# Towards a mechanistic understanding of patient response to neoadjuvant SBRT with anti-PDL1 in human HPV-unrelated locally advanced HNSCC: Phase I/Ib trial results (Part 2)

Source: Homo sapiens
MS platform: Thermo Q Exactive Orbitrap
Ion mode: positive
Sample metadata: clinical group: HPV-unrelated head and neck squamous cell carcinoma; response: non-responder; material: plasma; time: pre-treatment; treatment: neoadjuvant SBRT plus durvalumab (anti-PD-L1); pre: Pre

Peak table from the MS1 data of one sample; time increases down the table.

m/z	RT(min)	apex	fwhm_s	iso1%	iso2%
136.022	2.02	2.7e4	3	-	-
186.009	2.02	2.2e4	2	-	-
747.607	2.02	1.2e4	3	-	-
746.568	2.02	7.8e3	8	-	-
400.341	2.04	3.1e5	1	24	-
228.195	2.04	2.9e5	3	11	-
463.232	2.04	2.1e5	1	27	-
526.264	2.04	1.9e5	1	29	-
378.240	2.04	3.7e4	2	-	-
250.177	2.04	3.1e4	2	-	-
531.219	2.04	2.8e4	1	-	-
760.640	2.04	2.0e4	4	-	-
726.559	2.04	1.7e4	5	-	-
506.360	2.04	9.8e3	3	-	-
801.680	2.04	9.3e3	3	-	-
822.635	2.04	5.4e3	3	-	-
450.320	2.04	2.3e5	3	32	6
432.310	2.04	1.2e5	2	35	-
332.331	2.04	1.1e5	1	-	-
414.299	2.04	5.6e4	1	25	-
467.347	2.04	5.4e4	1	-	-
271.241	2.04	4.3e4	2	-	-
472.302	2.04	3.1e4	1	-	-
511.358	2.04	2.1e4	1	-	-
673.527	2.04	1.7e4	6	32	-
773.586	2.04	1.1e4	2	-	-
766.538	2.04	7.2e3	4	-	-
426.357	2.05	2.7e5	2	29	-
279.093	2.05	7.6e4	2	-	-
191.164	2.05	2.4e4	2	-	-
213.146	2.06	3.6e4	2	-	-
283.237	2.06	2.2e4	2	-	-
540.364	2.06	1.1e4	2	-	-
585.270	2.06	1.1e4	2	-	-
718.596	2.06	5.4e3	3	-	-
752.556	2.06	6.6e3	3	-	-
251.127	2.07	8.9e4	2	-	-
326.378	2.07	2.0e4	1	-	-
269.137	2.08	1.6e4	2	-	-
745.556	2.08	6.1e3	6	-	-
414.357	2.08	5.7e3	2	-	-
225.196	2.09	2.9e4	2	-	-
158.154	2.10	2.2e5	2	-	-
371.326	2.10	3.1e4	2	-	-
148.981	2.10	9.9e3	7	-	-
795.573	2.10	7.3e3	4	-	-
209.153	2.10	9.1e4	2	-	-
284.330	2.10	1.4e4	5	-	-
171.138	2.10	9.9e3	2	-	-
241.227	2.10	9.5e3	2	-	-
294.227	2.10	6.8e3	2	-	-
310.310	2.10	3.5e3	4	-	-
432.237	2.11	2.8e5	2	26	-
437.192	2.11	1.1e5	2	30	-
460.268	2.11	5.7e4	2	-	-
119.085	2.11	2.4e4	1	-	-
820.491	2.11	2.1e4	8	-	-
135.080	2.11	1.7e4	2	-	-
281.137	2.11	1.6e4	2	-	-
822.499	2.11	1.2e4	3	-	-
299.148	2.11	9.0e3	2	-	-
299.182	2.11	8.6e3	2	-	-
616.175	2.11	8.1e3	8	-	-
286.143	2.12	3.0e5	2	19	-
300.289	2.14	1.1e4	2	-	-
143.974	2.14	8.2e3	3	-	-
144.931	2.14	7.5e3	2	-	-
437.192	2.14	5.8e4	2	-	-
144.939	2.14	8.7e3	2	-	-
144.924	2.14	7.4e3	8	-	-
212.201	2.16	8.4e4	2	-	-
428.372	2.17	2.2e4	3	-	-
302.232	2.17	8.3e3	2	-	-
106.951	2.17	5.0e3	3	-	-
113.071	2.18	1.0e5	2	-	-
81.045	2.18	8.7e4	2	-	-
312.158	2.18	1.7e4	2	-	-
307.187	2.18	1.5e4	2	-	-
145.040	2.18	1.3e4	3	-	-
145.025	2.18	1.2e4	2	-	-
824.504	2.18	8.1e3	5	-	-
500.276	2.18	7.8e3	3	-	-
104.107	2.18	2.6e4	4	-	-
139.915	2.18	1.1e4	2	-	-
104.952	2.18	1.0e4	7	-	-
144.838	2.18	9.7e3	4	-	-
846.492	2.18	9.4e3	13	-	-
430.379	2.19	1.3e4	7	-	-
796.524	2.19	9.5e3	4	-	-
830.564	2.19	8.3e3	7	-	-
360.362	2.19	6.6e3	4	-	-
848.521	2.20	1.0e4	5	-	-
103.131	2.20	6.1e3	7	-	-
146.930	2.21	7.0e3	3	-	-
84.081	2.22	1.5e5	3	-	-
113.071	2.22	1.4e5	1	-	-
81.045	2.22	1.3e5	2	-	-
281.164	2.22	5.1e4	2	-	-
95.060	2.22	2.8e4	3	-	-
429.372	2.22	2.3e4	5	-	-
822.502	2.22	1.6e4	8	-	-
844.489	2.22	1.4e4	8	-	-
821.493	2.22	1.3e4	16	-	-
145.033	2.22	1.2e4	14	-	-
80.049	2.22	1.2e4	4	-	-
842.474	2.22	9.6e3	10	-	-
136.022	2.22	7.8e3	4	-	-
327.214	2.22	7.4e3	5	-	-
102.947	2.22	6.4e3	4	-	-
173.941	2.22	1.8e4	14	-	-
247.166	2.22	9.3e3	7	-	-
171.943	2.24	3.9e4	14	-	-
148.987	2.24	2.1e4	10	-	-
144.933	2.24	1.7e4	4	-	-
253.227	2.25	2.6e4	3	-	-
186.008	2.25	1.8e4	4	-	-
148.981	2.26	1.5e4	11	-	-
144.837	2.26	1.5e4	13	-	-
144.947	2.26	1.5e4	6	-	-
272.221	2.26	1.3e4	2	-	-
828.550	2.26	9.2e3	5	-	-
65.019	2.26	7.1e3	3	-	-
104.959	2.27	4.5e4	15	-	-
267.171	2.27	2.4e4	2	-	-
144.838	2.27	1.5e4	3	-	-
144.940	2.27	1.4e4	10	-	-
131.956	2.27	1.4e4	13	-	-
729.590	2.27	7.3e3	2	-	-
766.573	2.27	7.0e3	3	-	-
104.952	2.28	1.1e4	3	-	-
104.107	2.28	2.6e4	4	-	-
787.666	2.28	5.1e3	2	-	-
144.934	2.29	1.1e4	2	-	-
527.296	2.31	1.5e4	2	-	-
144.923	2.31	9.3e3	4	-	-
548.274	2.31	7.7e3	5	-	-
75.099	2.31	4.7e3	3	-	-
526.291	2.32	2.0e4	4	-	-
702.212	2.32	1.6e4	2	57	-
103.131	2.32	6.6e3	9	-	-
132.003	2.33	1.8e4	8	-	-
144.930	2.33	9.9e3	7	-	-
221.870	2.33	5.6e3	8	-	-
81.045	2.34	1.3e5	2	-	-
113.071	2.34	1.1e5	2	-	-
95.060	2.34	2.4e4	2	-	-
84.057	2.34	2.1e4	2	-	-
85.084	2.34	1.3e4	2	-	-
136.112	2.34	9.7e3	9	-	-
796.581	2.34	9.1e3	4	-	-
828.550	2.36	1.3e4	11	-	-
65.019	2.36	5.5e3	3	-	-
102.947	2.36	4.4e3	11	-	-
123.971	2.37	1.3e4	7	-	-
186.008	2.37	1.1e4	3	-	-
88.068	2.37	7.6e3	11	-	-
835.665	2.37	7.1e3	3	-	-
81.045	2.38	7.6e4	2	-	-
113.071	2.38	6.6e4	2	-	-
804.550	2.38	4.6e4	11	56	-
90.977	2.38	3.5e4	12	-	-
145.127	2.38	1.7e4	9	-	-
144.941	2.38	1.0e4	5	-	-
217.104	2.38	7.4e3	5	-	-
145.040	2.38	6.9e3	6	-	-
525.277	2.38	6.5e3	3	-	-
147.128	2.38	6.1e3	2	-	-
502.292	2.38	6.4e4	4	24	-
352.357	2.38	2.8e4	4	-	-
832.582	2.38	2.5e4	27	-	-
478.291	2.38	1.9e4	3	-	-
230.247	2.38	1.3e4	4	-	-
185.115	2.38	8.0e3	6	-	-
138.906	2.38	7.6e3	3	-	-
219.872	2.39	4.2e3	8	-	-
111.522	2.40	6.4e3	7	-	-
524.274	2.40	2.0e4	4	-	-
79.990	2.40	9.7e3	3	-	-
283.262	2.40	8.7e3	2	-	-
794.565	2.40	7.7e3	6	-	-
793.556	2.40	5.7e3	2	-	-
753.587	2.40	4.6e3	3	-	-
522.354	2.40	4.3e3	7	-	-
840.519	2.40	4.0e3	7	-	-
783.066	2.40	3.9e3	10	-	-
104.107	2.41	1.6e4	3	-	-
107.966	2.41	7.4e3	3	-	-
82.945	2.42	2.5e4	9	-	-
116.107	2.42	3.0e3	2	-	-
145.034	2.42	6.9e3	6	-	-
322.295	2.42	5.8e3	4	-	-
299.258	2.42	4.3e3	3	-	-
81.045	2.43	6.3e4	2	-	-
113.071	2.43	5.4e4	2	-	-
145.021	2.44	5.5e3	8	-	-
650.438	2.46	4.9e3	5	-	-
735.572	2.46	4.6e3	7	-	-
769.558	2.46	3.6e3	4	-	-
81.045	2.46	1.2e5	2	-	-
140.082	2.46	1.2e5	3	-	-
